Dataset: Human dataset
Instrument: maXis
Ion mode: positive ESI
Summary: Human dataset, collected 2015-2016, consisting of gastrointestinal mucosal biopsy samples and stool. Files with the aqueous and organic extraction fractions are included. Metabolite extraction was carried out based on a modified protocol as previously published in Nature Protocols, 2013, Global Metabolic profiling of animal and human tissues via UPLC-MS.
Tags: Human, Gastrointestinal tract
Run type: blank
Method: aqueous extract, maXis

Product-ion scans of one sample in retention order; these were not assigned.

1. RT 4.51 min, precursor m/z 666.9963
mass/charge | 415.183 | 420.074 | 437.771 | 477.990 | 498.324 | 539.995 | 558.012 | 620.555 | 622.026 | 623.026
abundance | 43 | 43 | 46 | 69 | 46 | 128 | 73 | 47 | 1000 | 137

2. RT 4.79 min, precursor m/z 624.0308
mass/charge | 331.952 | 393.969 | 415.971 | 455.985 | 475.991 | 477.987 | 540.004 | 558.015 | 622.028 | 624.030
abundance | 20 | 31 | 19 | 27 | 31 | 58 | 134 | 39 | 1000 | 22

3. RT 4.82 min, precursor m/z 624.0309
mass/charge | 393.969 | 413.975 | 415.970 | 455.985 | 475.992 | 477.987 | 540.004 | 558.014 | 622.029 | 624.031
abundance | 32 | 23 | 22 | 27 | 33 | 47 | 132 | 44 | 1000 | 22

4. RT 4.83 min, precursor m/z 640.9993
mass/charge | 333.133 | 455.988 | 478.020 | 489.401 | 538.008 | 540.016 | 582.009 | 602.019 | 603.016 | 637.971
abundance | 96 | 105 | 106 | 94 | 104 | 98 | 264 | 1000 | 152 | 107

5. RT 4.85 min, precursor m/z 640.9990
mass/charge | 307.990 | 331.948 | 412.967 | 539.994 | 579.940 | 582.005 | 599.965 | 602.019 | 603.023 | 617.947
abundance | 246 | 156 | 134 | 221 | 171 | 274 | 163 | 1000 | 201 | 131

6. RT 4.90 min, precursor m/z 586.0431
mass/charge | 245.970 | 315.105 | 317.010 | 413.981 | 456.009 | 473.257 | 475.989 | 512.328 | 558.015 | 559.012
abundance | 159 | 168 | 168 | 172 | 268 | 159 | 246 | 161 | 1000 | 181

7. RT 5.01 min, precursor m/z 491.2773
mass/charge | 142.020 | 171.062 | 263.121 | 313.100 | 313.214 | 321.210 | 331.180 | 345.124 | 431.163 | 491.282
abundance | 91 | 94 | 98 | 88 | 85 | 152 | 103 | 103 | 91 | 1000

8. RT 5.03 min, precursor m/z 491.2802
mass/charge | 183.144 | 291.907 | 296.124 | 301.273 | 313.205 | 331.213 | 337.208 | 377.089 | 453.159 | 491.279
abundance | 125 | 125 | 113 | 110 | 111 | 150 | 163 | 113 | 123 | 1000

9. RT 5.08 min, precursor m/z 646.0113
mass/charge | 94.043 | 129.102 | 251.153 | 298.128 | 358.140 | 437.239 | 466.494 | 484.230 | 503.235 | 644.006
abundance | 137 | 182 | 137 | 120 | 162 | 121 | 191 | 121 | 153 | 1000

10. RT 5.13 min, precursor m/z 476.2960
mass/charge | 90.984 | 118.123 | 128.108 | 129.104 | 135.081 | 155.127 | 209.115 | 321.203 | 374.960 | 476.296
abundance | 95 | 147 | 87 | 108 | 185 | 107 | 132 | 86 | 88 | 1000

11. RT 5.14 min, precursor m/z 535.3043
mass/charge | 172.993 | 187.002 | 187.138 | 252.807 | 347.065 | 352.034 | 375.203 | 440.166 | 458.937 | 535.306
abundance | 73 | 65 | 70 | 59 | 60 | 66 | 99 | 59 | 59 | 1000

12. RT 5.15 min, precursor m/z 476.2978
mass/charge | 118.123 | 135.080 | 173.095 | 182.007 | 337.199 | 339.215 | 401.184 | 432.271 | 460.224 | 476.299
abundance | 178 | 134 | 122 | 105 | 114 | 155 | 120 | 163 | 112 | 1000

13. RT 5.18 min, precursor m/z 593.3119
mass/charge | 129.127 | 238.176 | 260.956 | 296.206 | 306.081 | 331.211 | 331.288 | 342.886 | 447.007 | 593.311
abundance | 138 | 121 | 116 | 110 | 120 | 194 | 113 | 111 | 145 | 1000

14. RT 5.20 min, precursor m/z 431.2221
mass/charge | 123.080 | 136.022 | 155.085 | 229.944 | 249.979 | 254.992 | 287.951 | 313.210 | 429.379 | 431.221
abundance | 96 | 107 | 97 | 121 | 89 | 98 | 101 | 98 | 91 | 1000

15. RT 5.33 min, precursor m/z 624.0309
mass/charge | 393.969 | 413.974 | 415.971 | 455.985 | 475.991 | 477.987 | 540.004 | 558.013 | 622.029 | 624.031
abundance | 34 | 21 | 18 | 26 | 30 | 51 | 125 | 38 | 1000 | 21

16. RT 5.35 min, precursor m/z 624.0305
mass/charge | 331.952 | 393.969 | 413.974 | 455.986 | 475.992 | 477.986 | 540.004 | 558.014 | 622.029 | 624.031
abundance | 17 | 34 | 17 | 29 | 30 | 48 | 131 | 44 | 1000 | 21

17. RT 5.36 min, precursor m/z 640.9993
mass/charge | 167.120 | 174.130 | 250.955 | 264.022 | 393.965 | 423.373 | 582.116 | 591.109 | 602.018 | 603.021
abundance | 116 | 113 | 113 | 128 | 135 | 114 | 128 | 116 | 1000 | 170

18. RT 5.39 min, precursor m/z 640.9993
mass/charge | 129.107 | 195.067 | 517.997 | 538.003 | 540.013 | 541.998 | 562.020 | 582.010 | 602.017 | 603.026
abundance | 141 | 172 | 310 | 167 | 169 | 144 | 198 | 149 | 1000 | 186

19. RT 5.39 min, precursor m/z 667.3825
mass/charge | 116.082 | 120.080 | 173.135 | 250.986 | 402.164 | 456.013 | 552.336 | 622.026 | 623.034 | 667.384
abundance | 90 | 106 | 82 | 111 | 82 | 84 | 87 | 1000 | 386 | 598

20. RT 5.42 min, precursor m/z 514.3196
mass/charge | 125.031 | 133.087 | 173.077 | 194.995 | 197.112 | 215.126 | 216.131 | 259.151 | 303.179 | 329.197
abundance | 67 | 55 | 57 | 66 | 62 | 1000 | 99 | 135 | 124 | 63

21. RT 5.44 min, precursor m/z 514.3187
mass/charge | 125.096 | 215.126 | 216.129 | 235.152 | 239.073 | 262.000 | 282.987 | 303.214 | 347.212 | 359.246
abundance | 95 | 1000 | 185 | 108 | 97 | 95 | 108 | 104 | 117 | 94

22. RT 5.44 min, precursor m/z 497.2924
mass/charge | 111.064 | 141.000 | 197.118 | 197.148 | 215.125 | 216.126 | 241.995 | 259.155 | 291.110 | 495.156
abundance | 124 | 122 | 181 | 124 | 1000 | 238 | 138 | 192 | 159 | 120

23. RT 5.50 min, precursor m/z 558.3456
mass/charge | 197.117 | 215.127 | 216.129 | 217.132 | 259.154 | 303.175 | 304.180 | 347.206 | 523.299 | 524.304
abundance | 57 | 1000 | 173 | 68 | 120 | 213 | 72 | 56 | 97 | 53

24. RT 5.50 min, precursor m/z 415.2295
mass/charge | 152.055 | 211.018 | 232.126 | 250.253 | 268.957 | 271.123 | 303.056 | 313.204 | 331.213 | 415.227
abundance | 98 | 97 | 105 | 110 | 98 | 113 | 102 | 141 | 113 | 1000

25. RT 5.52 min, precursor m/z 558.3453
mass/charge | 125.096 | 133.085 | 197.115 | 215.127 | 215.173 | 216.130 | 242.139 | 259.152 | 303.179 | 304.181
abundance | 57 | 64 | 65 | 1000 | 53 | 117 | 48 | 156 | 115 | 55

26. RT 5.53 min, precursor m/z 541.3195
mass/charge | 143.109 | 166.024 | 197.117 | 215.125 | 259.151 | 268.143 | 356.153 | 358.652 | 438.999 | 477.530
abundance | 93 | 104 | 137 | 1000 | 108 | 94 | 93 | 94 | 88 | 85

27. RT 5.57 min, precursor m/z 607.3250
mass/charge | 104.050 | 104.068 | 177.113 | 330.920 | 419.211 | 429.237 | 528.210 | 545.313 | 556.060 | 607.326
abundance | 22 | 25 | 44 | 22 | 33 | 22 | 22 | 22 | 22 | 1000

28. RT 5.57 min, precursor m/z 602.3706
mass/charge | 125.095 | 133.084 | 215.126 | 216.130 | 241.141 | 261.160 | 303.175 | 391.231 | 558.010 | 567.334
abundance | 66 | 105 | 1000 | 195 | 90 | 78 | 96 | 69 | 63 | 66

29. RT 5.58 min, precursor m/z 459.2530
mass/charge | 118.033 | 185.110 | 206.169 | 236.902 | 276.729 | 283.074 | 287.140 | 293.053 | 301.146 | 459.254
abundance | 56 | 56 | 53 | 57 | 56 | 59 | 54 | 53 | 56 | 1000

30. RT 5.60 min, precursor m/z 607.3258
mass/charge | 133.087 | 142.091 | 186.085 | 261.097 | 291.112 | 362.207 | 419.225 | 533.624 | 605.158 | 607.327
abundance | 33 | 24 | 31 | 25 | 25 | 25 | 36 | 27 | 23 | 1000

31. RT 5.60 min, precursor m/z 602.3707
mass/charge | 171.098 | 215.126 | 216.131 | 241.141 | 259.153 | 259.206 | 303.179 | 304.181 | 526.420 | 567.333
abundance | 101 | 1000 | 154 | 127 | 179 | 83 | 257 | 151 | 86 | 90

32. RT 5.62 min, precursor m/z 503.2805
mass/charge | 169.096 | 199.128 | 219.104 | 251.094 | 321.122 | 331.169 | 332.161 | 397.054 | 406.982 | 503.281
abundance | 98 | 134 | 108 | 100 | 94 | 94 | 91 | 96 | 89 | 1000

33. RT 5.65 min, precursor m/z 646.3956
mass/charge | 133.086 | 215.127 | 216.128 | 259.152 | 303.179 | 304.180 | 347.208 | 611.352 | 644.009 | 646.387
abundance | 209 | 1000 | 197 | 236 | 267 | 120 | 170 | 164 | 182 | 117

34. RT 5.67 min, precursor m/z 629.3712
mass/charge | 199.137 | 215.125 | 215.159 | 216.131 | 225.165 | 259.152 | 260.163 | 374.129 | 384.192 | 616.206
abundance | 84 | 1000 | 76 | 216 | 80 | 268 | 82 | 83 | 77 | 81

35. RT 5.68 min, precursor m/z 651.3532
mass/charge | 67.952 | 110.071 | 120.083 | 129.101 | 283.111 | 388.055 | 459.043 | 604.850 | 622.031 | 651.353
abundance | 70 | 90 | 73 | 70 | 68 | 67 | 72 | 68 | 80 | 1000

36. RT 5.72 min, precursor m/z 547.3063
mass/charge | 102.066 | 124.079 | 133.086 | 199.133 | 210.920 | 261.142 | 320.122 | 331.115 | 531.275 | 547.304
abundance | 57 | 54 | 102 | 79 | 58 | 56 | 50 | 50 | 87 | 1000

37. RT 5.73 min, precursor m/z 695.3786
mass/charge | 130.103 | 137.062 | 157.101 | 161.002 | 243.125 | 256.130 | 441.874 | 617.663 | 622.026 | 695.377
abundance | 63 | 57 | 55 | 55 | 55 | 84 | 57 | 54 | 103 | 1000

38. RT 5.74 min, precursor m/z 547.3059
mass/charge | 203.078 | 325.170 | 335.168 | 335.200 | 356.074 | 439.204 | 442.020 | 493.998 | 532.197 | 547.305
abundance | 56 | 49 | 52 | 51 | 52 | 52 | 57 | 59 | 58 | 1000

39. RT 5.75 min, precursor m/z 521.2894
mass/charge | 172.111 | 257.106 | 263.093 | 291.066 | 301.173 | 332.129 | 503.278 | 504.282 | 518.271 | 521.290
abundance | 107 | 118 | 114 | 102 | 118 | 113 | 518 | 141 | 102 | 1000

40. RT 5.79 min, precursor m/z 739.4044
mass/charge | 118.084 | 136.075 | 235.161 | 394.101 | 484.143 | 603.022 | 622.022 | 679.978 | 697.999 | 739.404
abundance | 114 | 150 | 120 | 114 | 120 | 117 | 221 | 118 | 178 | 1000

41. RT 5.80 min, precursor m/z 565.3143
mass/charge | 144.076 | 199.130 | 210.060 | 359.183 | 365.139 | 503.119 | 547.305 | 548.307 | 563.286 | 565.316
abundance | 97 | 144 | 101 | 105 | 117 | 97 | 518 | 158 | 192 | 1000

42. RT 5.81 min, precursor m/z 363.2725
mass/charge | 118.998 | 121.012 | 137.009 | 153.002 | 155.013 | 155.030 | 171.012 | 172.017 | 249.129 | 251.146
abundance | 180 | 1000 | 593 | 695 | 281 | 212 | 416 | 154 | 157 | 358

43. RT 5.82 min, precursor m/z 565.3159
mass/charge | 199.140 | 229.128 | 234.087 | 365.139 | 391.206 | 489.304 | 547.305 | 548.308 | 563.289 | 565.317
abundance | 114 | 116 | 103 | 102 | 116 | 102 | 354 | 173 | 128 | 1000

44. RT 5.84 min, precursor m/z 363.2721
mass/charge | 121.013 | 137.008 | 138.985 | 153.003 | 155.018 | 171.014 | 172.014 | 251.149 | 267.146 | 337.201
abundance | 1000 | 613 | 190 | 456 | 352 | 397 | 205 | 174 | 197 | 185

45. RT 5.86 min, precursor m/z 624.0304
mass/charge | 393.969 | 413.975 | 415.970 | 455.984 | 475.991 | 477.987 | 540.004 | 558.013 | 622.028 | 624.030
abundance | 34 | 20 | 20 | 23 | 28 | 46 | 130 | 40 | 1000 | 23

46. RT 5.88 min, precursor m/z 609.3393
mass/charge | 120.083 | 172.839 | 195.013 | 237.071 | 282.903 | 420.237 | 516.778 | 591.334 | 592.337 | 609.343
abundance | 89 | 100 | 85 | 81 | 84 | 92 | 87 | 224 | 94 | 1000

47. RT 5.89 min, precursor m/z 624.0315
mass/charge | 393.968 | 413.975 | 415.971 | 455.985 | 475.992 | 477.987 | 540.004 | 558.014 | 622.029 | 624.030
abundance | 30 | 20 | 18 | 26 | 30 | 54 | 122 | 45 | 1000 | 21

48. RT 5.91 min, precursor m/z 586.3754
mass/charge | 109.098 | 133.086 | 199.132 | 200.134 | 325.098 | 389.031 | 455.985 | 475.988 | 494.003 | 558.019
abundance | 64 | 64 | 1000 | 89 | 53 | 46 | 47 | 112 | 61 | 104

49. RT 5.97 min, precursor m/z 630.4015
mass/charge | 109.102 | 133.087 | 143.069 | 155.105 | 199.132 | 200.136 | 200.174 | 331.217 | 378.328 | 596.355
abundance | 69 | 66 | 53 | 129 | 1000 | 215 | 59 | 50 | 58 | 50

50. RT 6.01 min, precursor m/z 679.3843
mass/charge | 111.083 | 161.166 | 199.133 | 305.028 | 486.341 | 492.700 | 505.275 | 507.265 | 622.021 | 679.382
abundance | 51 | 45 | 146 | 46 | 49 | 42 | 43 | 53 | 87 | 1000

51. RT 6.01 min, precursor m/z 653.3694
mass/charge | 129.104 | 177.109 | 275.100 | 379.883 | 385.737 | 408.427 | 482.067 | 635.356 | 651.336 | 653.370
abundance | 158 | 141 | 118 | 116 | 123 | 115 | 120 | 362 | 151 | 1000

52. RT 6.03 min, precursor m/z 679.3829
mass/charge | 120.093 | 133.086 | 146.075 | 199.133 | 311.176 | 358.211 | 369.312 | 542.291 | 602.017 | 679.382
abundance | 46 | 48 | 48 | 95 | 46 | 45 | 45 | 49 | 49 | 1000

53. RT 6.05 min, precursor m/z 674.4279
mass/charge | 109.097 | 133.085 | 168.107 | 198.790 | 199.132 | 200.134 | 259.113 | 331.211 | 602.010 | 639.387
abundance | 85 | 106 | 63 | 61 | 1000 | 204 | 66 | 70 | 71 | 62

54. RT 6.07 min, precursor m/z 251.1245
mass/charge | 121.028 | 149.059 | 150.060 | 163.054 | 177.087 | 190.948 | 205.121 | 206.127 | 228.126 | 247.106
abundance | 646 | 1000 | 172 | 108 | 104 | 81 | 782 | 79 | 69 | 68

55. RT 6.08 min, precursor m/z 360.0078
mass/charge | 119.000 | 121.012 | 137.006 | 138.985 | 153.002 | 155.014 | 171.014 | 171.040 | 199.131 | 251.146
abundance | 168 | 596 | 1000 | 204 | 353 | 362 | 391 | 171 | 182 | 168

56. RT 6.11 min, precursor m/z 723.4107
mass/charge | 134.090 | 136.075 | 147.161 | 186.090 | 199.131 | 216.086 | 230.071 | 720.444 | 721.388 | 723.412
abundance | 65 | 82 | 68 | 61 | 114 | 62 | 67 | 64 | 71 | 1000

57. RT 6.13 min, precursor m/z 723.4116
mass/charge | 129.103 | 159.093 | 199.130 | 200.138 | 294.928 | 295.089 | 391.161 | 414.766 | 475.235 | 723.407
abundance | 78 | 107 | 198 | 85 | 91 | 77 | 76 | 82 | 80 | 1000

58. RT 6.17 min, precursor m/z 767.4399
mass/charge | 110.074 | 129.105 | 136.074 | 173.122 | 199.127 | 207.095 | 378.227 | 661.328 | 760.373 | 767.436
abundance | 242 | 244 | 227 | 218 | 176 | 174 | 203 | 159 | 167 | 1000

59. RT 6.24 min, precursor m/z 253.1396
mass/charge | 100.938 | 114.952 | 118.948 | 121.027 | 122.033 | 149.059 | 150.061 | 163.056 | 205.121 | 210.074
abundance | 91 | 109 | 86 | 866 | 153 | 1000 | 231 | 102 | 166 | 92

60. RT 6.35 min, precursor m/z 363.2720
mass/charge | 118.997 | 121.014 | 122.013 | 123.009 | 137.008 | 138.010 | 153.003 | 155.017 | 171.011 | 251.149
abundance | 218 | 627 | 128 | 135 | 1000 | 230 | 544 | 241 | 526 | 226

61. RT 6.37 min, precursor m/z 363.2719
mass/charge | 118.997 | 121.013 | 122.014 | 137.008 | 138.008 | 153.003 | 171.012 | 251.147 | 267.143 | 363.274
abundance | 281 | 1000 | 161 | 996 | 158 | 948 | 567 | 172 | 130 | 119

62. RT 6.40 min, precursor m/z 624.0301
mass/charge | 393.969 | 413.975 | 415.970 | 455.985 | 475.991 | 477.987 | 540.004 | 558.014 | 622.028 | 624.030
abundance | 32 | 20 | 23 | 27 | 31 | 59 | 133 | 38 | 1000 | 24

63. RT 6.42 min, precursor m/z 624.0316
mass/charge | 393.969 | 413.975 | 415.970 | 455.985 | 475.992 | 477.987 | 540.004 | 558.013 | 622.029 | 624.031
abundance | 30 | 19 | 20 | 24 | 28 | 47 | 126 | 38 | 1000 | 23

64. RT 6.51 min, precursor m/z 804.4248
mass/charge | 110.070 | 120.080 | 129.100 | 135.078 | 136.073 | 143.118 | 209.115 | 284.139 | 446.252 | 804.429
abundance | 105 | 95 | 77 | 242 | 92 | 107 | 146 | 78 | 157 | 1000

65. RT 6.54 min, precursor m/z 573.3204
mass/charge | 129.102 | 218.090 | 250.171 | 285.161 | 295.187 | 311.170 | 337.201 | 345.202 | 539.998 | 573.322
abundance | 107 | 76 | 79 | 73 | 100 | 76 | 105 | 81 | 83 | 1000

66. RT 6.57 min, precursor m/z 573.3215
mass/charge | 175.089 | 196.089 | 302.168 | 307.143 | 336.906 | 343.092 | 361.893 | 423.112 | 530.357 | 573.316
abundance | 184 | 172 | 172 | 184 | 184 | 177 | 179 | 170 | 184 | 1000

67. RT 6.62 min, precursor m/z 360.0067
mass/charge | 118.997 | 121.013 | 137.008 | 153.003 | 155.015 | 171.014 | 228.126 | 233.138 | 251.146 | 267.143
abundance | 101 | 1000 | 432 | 397 | 188 | 326 | 95 | 144 | 154 | 99

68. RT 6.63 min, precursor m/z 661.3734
mass/charge | 110.073 | 129.100 | 235.146 | 291.130 | 312.925 | 326.200 | 341.239 | 343.192 | 484.672 | 661.374
abundance | 143 | 125 | 97 | 94 | 83 | 105 | 119 | 113 | 82 | 1000

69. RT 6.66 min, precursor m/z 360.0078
mass/charge | 118.997 | 121.013 | 137.008 | 153.002 | 155.017 | 171.012 | 233.140 | 247.097 | 251.149 | 267.142
abundance | 143 | 1000 | 587 | 538 | 255 | 529 | 165 | 148 | 358 | 175

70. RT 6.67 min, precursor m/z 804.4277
mass/charge | 120.080 | 129.100 | 136.074 | 159.095 | 209.114 | 244.088 | 258.140 | 446.248 | 716.436 | 804.428
abundance | 317 | 211 | 118 | 128 | 124 | 126 | 122 | 119 | 112 | 1000

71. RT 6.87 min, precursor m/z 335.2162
mass/charge | 93.068 | 136.844 | 147.117 | 149.101 | 166.945 | 189.041 | 197.975 | 215.138 | 243.180 | 335.218
abundance | 127 | 125 | 203 | 137 | 181 | 140 | 122 | 156 | 138 | 1000

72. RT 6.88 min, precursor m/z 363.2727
mass/charge | 118.997 | 121.013 | 137.008 | 153.002 | 155.018 | 171.013 | 233.138 | 251.148 | 301.131 | 319.140
abundance | 233 | 1000 | 889 | 623 | 317 | 603 | 217 | 341 | 222 | 201

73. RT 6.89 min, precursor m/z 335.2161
mass/charge | 127.057 | 145.101 | 201.082 | 209.082 | 228.128 | 273.189 | 281.154 | 295.192 | 317.208 | 335.218
abundance | 160 | 247 | 155 | 166 | 153 | 160 | 164 | 153 | 151 | 1000

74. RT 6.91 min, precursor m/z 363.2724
mass/charge | 118.996 | 121.013 | 122.015 | 137.008 | 153.002 | 155.018 | 171.013 | 233.139 | 251.148 | 267.139
abundance | 205 | 986 | 202 | 1000 | 690 | 315 | 530 | 152 | 416 | 175

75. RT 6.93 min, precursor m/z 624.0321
mass/charge | 393.969 | 413.975 | 415.970 | 455.985 | 475.992 | 477.988 | 540.004 | 558.014 | 622.029 | 624.031
abundance | 34 | 21 | 19 | 24 | 31 | 55 | 124 | 42 | 1000 | 27

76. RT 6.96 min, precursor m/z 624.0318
mass/charge | 331.952 | 393.969 | 413.975 | 455.985 | 475.991 | 477.987 | 540.004 | 558.015 | 622.029 | 624.031
abundance | 21 | 36 | 23 | 29 | 31 | 50 | 131 | 41 | 1000 | 22

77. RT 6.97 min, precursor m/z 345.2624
mass/charge | 118.997 | 121.013 | 137.008 | 138.989 | 153.002 | 155.017 | 171.014 | 213.090 | 240.230 | 241.234
abundance | 189 | 544 | 465 | 112 | 426 | 196 | 273 | 115 | 1000 | 169

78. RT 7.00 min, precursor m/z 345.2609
mass/charge | 104.985 | 118.997 | 121.013 | 122.010 | 137.008 | 138.007 | 153.002 | 155.019 | 171.013 | 240.231
abundance | 188 | 178 | 725 | 160 | 1000 | 342 | 735 | 357 | 465 | 507

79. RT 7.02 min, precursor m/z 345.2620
mass/charge | 121.013 | 122.013 | 137.007 | 138.008 | 138.987 | 153.002 | 155.017 | 171.011 | 241.234 | 343.183
abundance | 669 | 370 | 1000 | 193 | 149 | 521 | 354 | 364 | 208 | 148

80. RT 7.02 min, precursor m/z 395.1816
mass/charge | 168.037 | 174.091 | 181.072 | 183.081 | 219.123 | 265.112 | 311.165 | 335.174 | 370.160 | 395.183
abundance | 164 | 183 | 246 | 203 | 200 | 312 | 215 | 216 | 168 | 1000

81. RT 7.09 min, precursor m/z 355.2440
mass/charge | 175.071 | 189.170 | 227.094 | 231.084 | 248.035 | 252.118 | 303.149 | 313.208 | 317.102 | 355.244
abundance | 81 | 87 | 75 | 78 | 73 | 77 | 102 | 85 | 73 | 1000

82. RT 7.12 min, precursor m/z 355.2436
mass/charge | 160.120 | 165.059 | 205.929 | 208.106 | 224.072 | 247.100 | 313.217 | 319.189 | 353.225 | 355.244
abundance | 82 | 80 | 91 | 91 | 84 | 81 | 112 | 94 | 121 | 1000

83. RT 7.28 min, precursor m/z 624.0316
mass/charge | 393.969 | 413.974 | 415.970 | 455.986 | 475.992 | 477.988 | 540.005 | 558.015 | 622.029 | 624.032
abundance | 30 | 19 | 21 | 27 | 30 | 50 | 117 | 43 | 1000 | 19

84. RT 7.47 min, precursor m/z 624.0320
mass/charge | 393.969 | 413.975 | 415.971 | 455.986 | 475.991 | 477.987 | 540.004 | 558.014 | 622.029 | 624.031
abundance | 32 | 19 | 19 | 29 | 25 | 51 | 116 | 39 | 1000 | 17

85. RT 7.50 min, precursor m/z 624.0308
mass/charge | 393.969 | 413.975 | 415.971 | 455.985 | 475.991 | 477.987 | 540.004 | 558.015 | 622.029 | 624.032
abundance | 23 | 18 | 17 | 22 | 29 | 48 | 106 | 39 | 1000 | 21

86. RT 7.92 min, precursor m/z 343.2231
mass/charge | 121.097 | 177.162 | 192.104 | 209.148 | 217.055 | 246.191 | 253.069 | 301.156 | 341.173 | 343.220
abundance | 90 | 92 | 93 | 89 | 89 | 92 | 89 | 99 | 153 | 1000

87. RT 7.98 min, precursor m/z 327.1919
mass/charge | 121.102 | 147.084 | 148.083 | 155.043 | 156.992 | 204.091 | 237.220 | 268.262 | 275.006 | 327.193
abundance | 118 | 102 | 111 | 114 | 99 | 112 | 98 | 150 | 96 | 1000

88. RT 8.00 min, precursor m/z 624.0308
mass/charge | 393.969 | 413.975 | 415.970 | 455.985 | 475.990 | 477.987 | 540.004 | 558.015 | 622.029 | 624.032
abundance | 27 | 19 | 16 | 28 | 24 | 45 | 114 | 43 | 1000 | 22

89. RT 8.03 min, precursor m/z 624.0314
mass/charge | 331.952 | 393.968 | 413.975 | 455.986 | 475.992 | 477.987 | 540.005 | 558.015 | 622.029 | 624.031
abundance | 19 | 30 | 20 | 25 | 30 | 48 | 123 | 39 | 1000 | 20

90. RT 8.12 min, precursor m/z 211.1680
mass/charge | 109.010 | 110.102 | 121.067 | 132.005 | 136.114 | 141.069 | 169.055 | 180.090 | 182.104 | 192.076
abundance | 1000 | 427 | 304 | 295 | 317 | 467 | 357 | 295 | 388 | 317

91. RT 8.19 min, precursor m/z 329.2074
mass/charge | 149.128 | 190.095 | 211.096 | 215.147 | 229.109 | 242.082 | 247.119 | 265.133 | 327.188 | 329.207
abundance | 60 | 56 | 119 | 47 | 51 | 47 | 85 | 127 | 67 | 1000

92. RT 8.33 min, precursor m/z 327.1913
mass/charge | 118.091 | 133.102 | 149.130 | 171.023 | 215.060 | 257.150 | 268.029 | 278.133 | 325.177 | 327.191
abundance | 97 | 104 | 93 | 89 | 92 | 124 | 97 | 92 | 103 | 1000

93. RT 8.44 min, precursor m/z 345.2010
mass/charge | 100.097 | 107.084 | 133.099 | 151.132 | 255.234 | 282.277 | 307.119 | 343.188 | 343.220 | 345.201
abundance | 135 | 207 | 154 | 133 | 165 | 425 | 133 | 166 | 161 | 1000

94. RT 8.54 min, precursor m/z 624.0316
mass/charge | 393.969 | 413.974 | 415.970 | 455.985 | 475.992 | 477.987 | 540.004 | 558.015 | 622.029 | 624.031
abundance | 25 | 22 | 18 | 22 | 27 | 53 | 117 | 41 | 1000 | 23

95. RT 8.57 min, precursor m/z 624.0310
mass/charge | 393.969 | 413.974 | 415.970 | 455.985 | 475.991 | 477.987 | 540.005 | 558.014 | 622.029 | 624.032
abundance | 34 | 19 | 19 | 28 | 29 | 44 | 112 | 43 | 1000 | 23

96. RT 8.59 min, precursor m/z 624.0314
mass/charge | 393.968 | 413.975 | 415.971 | 455.984 | 475.991 | 477.988 | 540.005 | 558.015 | 622.029 | 624.030
abundance | 32 | 18 | 18 | 29 | 27 | 45 | 120 | 38 | 1000 | 22

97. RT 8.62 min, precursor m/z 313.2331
mass/charge | 135.129 | 153.069 | 161.132 | 177.085 | 178.982 | 195.116 | 196.122 | 226.889 | 227.183 | 313.231
abundance | 132 | 101 | 97 | 93 | 96 | 107 | 107 | 98 | 105 | 1000

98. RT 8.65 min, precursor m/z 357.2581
mass/charge | 111.087 | 132.101 | 141.008 | 282.191 | 293.184 | 301.163 | 311.183 | 313.191 | 329.199 | 357.259
abundance | 90 | 76 | 76 | 83 | 103 | 87 | 122 | 122 | 192 | 1000

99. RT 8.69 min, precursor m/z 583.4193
mass/charge | 293.177 | 309.180 | 311.188 | 312.192 | 329.199 | 330.200 | 347.208 | 348.215 | 558.012 | 583.420
abundance | 241 | 125 | 752 | 245 | 1000 | 240 | 650 | 128 | 186 | 290

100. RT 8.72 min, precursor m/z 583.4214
mass/charge | 293.179 | 295.223 | 311.185 | 315.186 | 329.199 | 330.200 | 347.208 | 348.215 | 558.005 | 583.416
abundance | 203 | 317 | 1000 | 226 | 654 | 200 | 660 | 212 | 268 | 285
